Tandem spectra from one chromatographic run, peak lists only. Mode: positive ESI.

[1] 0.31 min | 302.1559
strong (>30%): 59.063 283.859 283.890 285.096 285.180 285.211 285.220 285.247 285.268

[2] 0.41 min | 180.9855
strong (>30%): 98.973 98.975 98.980 140.000 140.003 140.008

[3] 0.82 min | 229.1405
strong (>30%): 229.137 229.143
medium (5-30%): 146.917 187.146
weak (<5%): 59.064 60.041 129.108 143.100

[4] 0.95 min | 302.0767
strong (>30%): 242.968 285.135 285.187 285.204 285.221 302.077

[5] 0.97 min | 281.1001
strong (>30%): 149.021 150.029 151.030 207.090 207.094 281.100

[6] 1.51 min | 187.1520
strong (>30%): 55.057 56.051 88.018 101.108 102.109 104.993 127.017 127.083 145.098 145.928 169.964

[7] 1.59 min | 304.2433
strong (>30%): 111.119 113.059 199.163 199.169 287.149 287.221 304.242

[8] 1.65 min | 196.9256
strong (>30%): 152.927 155.082 196.924
medium (5-30%): 113.033 152.924 155.088

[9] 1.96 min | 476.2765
strong (>30%): 476.271 476.280
medium (5-30%): 335.255 458.258 459.269 459.281

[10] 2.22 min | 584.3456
strong (>30%): 526.297 584.337 584.347
medium (5-30%): 526.274 526.281 526.287 526.313 540.830

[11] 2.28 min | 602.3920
strong (>30%): 544.312 544.321 544.328 544.335 544.341 544.351 544.358 602.385 602.395
medium (5-30%): 526.329 542.155 544.368
weak (<5%): 104.108

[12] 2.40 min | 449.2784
strong (>30%): 59.063 449.276
medium (5-30%): 101.073 171.154 224.061 225.060 255.029 273.067 282.954 291.182 305.215 308.162 343.020 345.012

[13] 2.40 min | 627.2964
strong (>30%): 542.320 627.297 627.304
medium (5-30%): 542.310
weak (<5%): 178.120

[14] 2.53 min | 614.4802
strong (>30%): 614.481
medium (5-30%): 357.077 579.480 597.439 612.567
weak (<5%): 57.074

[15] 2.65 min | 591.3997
strong (>30%): 533.341 533.354 533.361 533.367 591.398 591.404
medium (5-30%): 496.339 533.325 533.332
weak (<5%): 59.065

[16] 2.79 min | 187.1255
strong (>30%): 187.122 187.126
medium (5-30%): 88.021 88.025 104.998 145.061 145.093 145.098 169.969
weak (<5%): 58.064 95.075

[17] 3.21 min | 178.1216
strong (>30%): 178.120 178.124
medium (5-30%): 119.048
weak (<5%): 56.969 58.064 91.049 91.058 117.990 119.054 159.973

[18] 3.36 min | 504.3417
strong (>30%): 504.340 504.347
medium (5-30%): 131.105 266.209 403.220 407.347 421.216 424.357 429.223 445.261 446.186 446.261 463.226 463.929

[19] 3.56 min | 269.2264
strong (>30%): 269.228
medium (5-30%): 133.098 145.101 199.147 210.166 233.227
weak (<5%): 59.060 226.142 227.112 227.186 227.922 228.855 237.049 251.200

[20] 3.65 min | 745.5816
strong (>30%): 745.583 745.591
medium (5-30%): 358.359 683.459 683.784 694.529 702.543 743.270

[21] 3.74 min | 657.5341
strong (>30%): 657.529 657.540
medium (5-30%): 134.094 613.291 613.820

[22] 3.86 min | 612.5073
strong (>30%): 612.507 612.514
medium (5-30%): 297.235 315.243 595.431 595.483 595.496

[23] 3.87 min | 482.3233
strong (>30%): 341.302 482.324 482.330
medium (5-30%): 283.182 465.369

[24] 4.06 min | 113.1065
strong (>30%): 113.104 113.108
weak (<5%): 56.050 68.054 69.033 69.059 72.043 84.081 84.994 85.078

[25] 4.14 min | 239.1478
strong (>30%): 239.145 239.151
medium (5-30%): 89.063 133.079 133.088 151.099 169.092 177.105 194.937
weak (<5%): 199.886 203.141 211.138 221.097 222.161

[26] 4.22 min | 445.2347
strong (>30%): 445.238
medium (5-30%): 59.060 59.069 59.073 429.077

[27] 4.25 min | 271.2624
strong (>30%): 271.260 271.265
medium (5-30%): 59.060 67.055 159.100 169.093 170.116 181.155 184.115 185.090 187.152 195.092 211.094 211.170

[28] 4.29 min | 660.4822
strong (>30%): 660.478
medium (5-30%): 89.059 536.825 598.103 651.987

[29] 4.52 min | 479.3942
strong (>30%): 88.111 88.113 88.117 479.387 479.393
medium (5-30%): 59.068 89.112 89.119 307.276 310.933

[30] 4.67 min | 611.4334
strong (>30%): 611.428
medium (5-30%): 418.372 558.395

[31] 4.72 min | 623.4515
strong (>30%): 623.446 623.453
medium (5-30%): 563.217
weak (<5%): 59.059

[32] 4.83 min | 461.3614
strong (>30%): 452.846 461.358 461.368
medium (5-30%): 318.195 444.327 452.831 452.837 453.351

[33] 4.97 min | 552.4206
strong (>30%): 552.417 552.424
medium (5-30%): 104.109 492.863 534.379 550.695

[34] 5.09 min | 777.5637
strong (>30%): 777.555 777.563 777.575
medium (5-30%): 705.453 715.800 716.004 716.064 716.688 716.908 717.941 733.745 733.883

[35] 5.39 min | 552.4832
strong (>30%): 552.478 552.488
medium (5-30%): 535.445 535.452 535.461 535.471
weak (<5%): 136.121

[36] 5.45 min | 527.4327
strong (>30%): 518.882 518.895 518.901 519.394 527.427 527.433

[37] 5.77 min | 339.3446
strong (>30%): 339.343 339.348
medium (5-30%): 59.065 281.157 322.311

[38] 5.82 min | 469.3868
strong (>30%): 469.380 469.389
weak (<5%): 59.062 88.112 125.134 318.184 327.212 339.231 348.719 355.322 364.044 371.228 378.711 390.892

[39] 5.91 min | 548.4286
strong (>30%): 531.382 531.392 531.405 531.411 548.430 548.437
medium (5-30%): 265.106 531.428

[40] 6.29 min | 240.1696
strong (>30%): 127.082 127.087 180.975 180.978 195.122 198.087

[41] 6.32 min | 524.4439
strong (>30%): 507.423 524.442 524.451
medium (5-30%): 507.277 507.306 507.401 507.439

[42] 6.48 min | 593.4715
strong (>30%): 593.468 593.478
medium (5-30%): 585.420

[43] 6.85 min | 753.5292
strong (>30%): 753.525
medium (5-30%): 694.049

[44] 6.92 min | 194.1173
strong (>30%): 194.116 194.120
medium (5-30%): 135.040 135.044 177.138
weak (<5%): 57.034 59.051 117.087 118.090 118.849

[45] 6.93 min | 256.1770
strong (>30%): 239.140 239.144 239.148 256.176
medium (5-30%): 133.086 151.095 177.108 214.148 239.157

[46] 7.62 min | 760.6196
strong (>30%): 702.535 702.543 702.550 702.561 702.573 702.580 702.588 760.611 760.619
medium (5-30%): 701.539 723.534

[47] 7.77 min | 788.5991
strong (>30%): 730.528 730.540 788.592 788.600
medium (5-30%): 730.513 730.521 730.555 730.566

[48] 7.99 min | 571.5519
strong (>30%): 571.430 571.436 571.446 571.538 571.544 571.551 571.561 571.575 571.923
medium (5-30%): 571.402 571.416 571.460 571.524 571.940

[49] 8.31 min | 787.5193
strong (>30%): 787.510 787.522 787.530
medium (5-30%): 729.563 768.558
weak (<5%): 186.070

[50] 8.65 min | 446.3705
strong (>30%): 446.371
medium (5-30%): 59.064 342.026 428.357 428.372 429.220
weak (<5%): 428.395 429.281 429.349 429.384 444.841

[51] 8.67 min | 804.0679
strong (>30%): 745.567 746.559 746.567

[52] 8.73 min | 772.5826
strong (>30%): 772.512 772.524 772.551 772.559 772.567 772.575 772.587 772.599 772.606 772.618 772.634
medium (5-30%): 772.489 772.504 772.536

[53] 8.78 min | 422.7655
strong (>30%): 367.192 422.761
medium (5-30%): 367.184 367.227 368.194

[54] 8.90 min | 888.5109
strong (>30%): 888.501 888.517
medium (5-30%): 290.326 628.520 628.556 828.556

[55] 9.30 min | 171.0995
strong (>30%): 89.073 171.097 171.100
medium (5-30%): 55.058 72.046 72.054

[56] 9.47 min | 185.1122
strong (>30%): 185.113
medium (5-30%): 58.067 59.070 84.081 126.089 144.060 155.079

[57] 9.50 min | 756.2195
strong (>30%): 184.067 357.213 454.299 478.358 479.350 570.377 571.562 727.576 729.586 754.242

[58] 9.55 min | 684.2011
strong (>30%): 684.199 684.210
medium (5-30%): 429.089
weak (<5%): 415.262 569.541 584.471 650.415 651.132 675.997

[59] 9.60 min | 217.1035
strong (>30%): 158.014 217.103 217.107
medium (5-30%): 98.974 111.043 111.114 111.117 157.030 158.005 158.019 175.981

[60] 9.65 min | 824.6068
strong (>30%): 824.597 824.605 824.617
medium (5-30%): 766.539 766.554 766.574 820.577
weak (<5%): 59.064

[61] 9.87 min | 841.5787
strong (>30%): 754.600 754.607 754.619 784.567 784.575 784.599 841.570 841.582
medium (5-30%): 754.639

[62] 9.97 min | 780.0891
strong (>30%): 753.603 754.608 774.556 775.571 775.590 775.602 780.079 780.090 780.098

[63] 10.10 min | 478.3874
strong (>30%): 88.110 88.115 478.383 478.393
weak (<5%): 59.065 371.110

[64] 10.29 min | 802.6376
strong (>30%): 744.560 744.568 744.580 744.591 744.599 802.636 802.644
medium (5-30%): 743.570 744.541

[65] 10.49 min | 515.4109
strong (>30%): 515.406 515.418
medium (5-30%): 143.013 143.016 143.023 329.197 329.210 329.215 329.223
weak (<5%): 88.114 89.006 143.009 161.022 347.228

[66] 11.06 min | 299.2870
strong (>30%): 249.245 299.285
medium (5-30%): 59.062 71.091 281.243 281.274 282.218 282.275 283.049 283.201

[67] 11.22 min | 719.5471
strong (>30%): 719.540 719.548 719.555
medium (5-30%): 298.228 502.782 578.516 578.540 579.512 579.553 591.313

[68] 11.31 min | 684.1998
strong (>30%): 684.191 684.210
medium (5-30%): 429.095
weak (<5%): 221.091 663.248 667.165 667.523

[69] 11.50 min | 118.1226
strong (>30%): 86.095 118.122 118.125
medium (5-30%): 57.071 58.065 86.100 101.122

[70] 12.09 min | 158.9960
strong (>30%): 98.971 98.976 98.980
medium (5-30%): 54.996 158.995 158.999
weak (<5%): 54.986

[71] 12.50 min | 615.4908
strong (>30%): 615.494
medium (5-30%): 59.065 598.445 606.946

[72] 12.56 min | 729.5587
strong (>30%): 729.555 729.562
medium (5-30%): 59.063 339.267 569.513 588.524 611.902 644.485 655.797 669.780 669.845

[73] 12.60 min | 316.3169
strong (>30%): 299.295 316.312 316.318
medium (5-30%): 256.966 281.243 299.275 299.307

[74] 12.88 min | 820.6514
strong (>30%): 762.572 762.592 762.607 762.619 820.649 820.661
medium (5-30%): 788.600

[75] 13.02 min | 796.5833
strong (>30%): 796.579 796.587
medium (5-30%): 760.607

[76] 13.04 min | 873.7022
strong (>30%): 815.630 873.713
medium (5-30%): 815.602 815.654

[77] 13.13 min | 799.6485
strong (>30%): 799.642 799.654
medium (5-30%): 788.589

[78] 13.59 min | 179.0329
strong (>30%): 179.030 179.034
medium (5-30%): 120.975 120.986 133.103 138.000 161.063 162.002

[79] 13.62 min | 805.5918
strong (>30%): 805.586 805.594 805.602
medium (5-30%): 421.327 800.661

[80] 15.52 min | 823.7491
strong (>30%): 823.739 823.747 823.759
weak (<5%): 370.368 526.506 550.482 575.506 821.182

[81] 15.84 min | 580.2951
strong (>30%): 301.125 301.132 301.137 301.142 301.152 302.136 302.141 302.148 580.295 580.302
medium (5-30%): 302.131

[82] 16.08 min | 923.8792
strong (>30%): 923.851 923.873 923.886 923.899 923.907 923.929
medium (5-30%): 923.654 923.671 923.693 923.714 923.796 923.821 923.839 924.156

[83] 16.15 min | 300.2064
strong (>30%): 283.165 283.170 283.179
medium (5-30%): 59.064 89.059 133.085 283.244 284.057

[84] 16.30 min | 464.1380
strong (>30%): 447.115 447.121 447.130 464.133 464.142
medium (5-30%): 431.078

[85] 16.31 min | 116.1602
strong (>30%): 74.098
medium (5-30%): 72.082

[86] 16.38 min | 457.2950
strong (>30%): 457.294 457.300
medium (5-30%): 440.267
weak (<5%): 59.064

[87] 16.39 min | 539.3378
strong (>30%): 539.148 539.158 539.164 539.174 539.194 539.325 539.338 539.345 539.384 539.407
medium (5-30%): 539.296 539.358 539.489

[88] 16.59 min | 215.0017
strong (>30%): 214.998 215.002
medium (5-30%): 59.061 127.111 156.944 156.949 173.096 173.126

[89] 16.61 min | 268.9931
strong (>30%): 104.989 104.992 105.000 186.992 186.996 268.993
medium (5-30%): 251.977

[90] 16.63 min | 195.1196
strong (>30%): 195.120
medium (5-30%): 89.059 116.968 120.979 133.083 135.962 151.102 163.045

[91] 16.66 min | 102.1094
strong (>30%): 60.048 60.084 74.098 74.100
medium (5-30%): 58.070 72.082 74.103

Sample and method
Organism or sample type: Homo sapiens
Study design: Plasma lipidomics of women with cervical intraepithelial neoplasia grades 1 and 2/3, cervical cancer, and healthy controls. The study asks how plasma lipids change along progression from normal to precancer to cancer.
Preparation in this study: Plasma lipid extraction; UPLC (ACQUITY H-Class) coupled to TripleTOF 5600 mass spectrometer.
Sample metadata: material: plasma
Data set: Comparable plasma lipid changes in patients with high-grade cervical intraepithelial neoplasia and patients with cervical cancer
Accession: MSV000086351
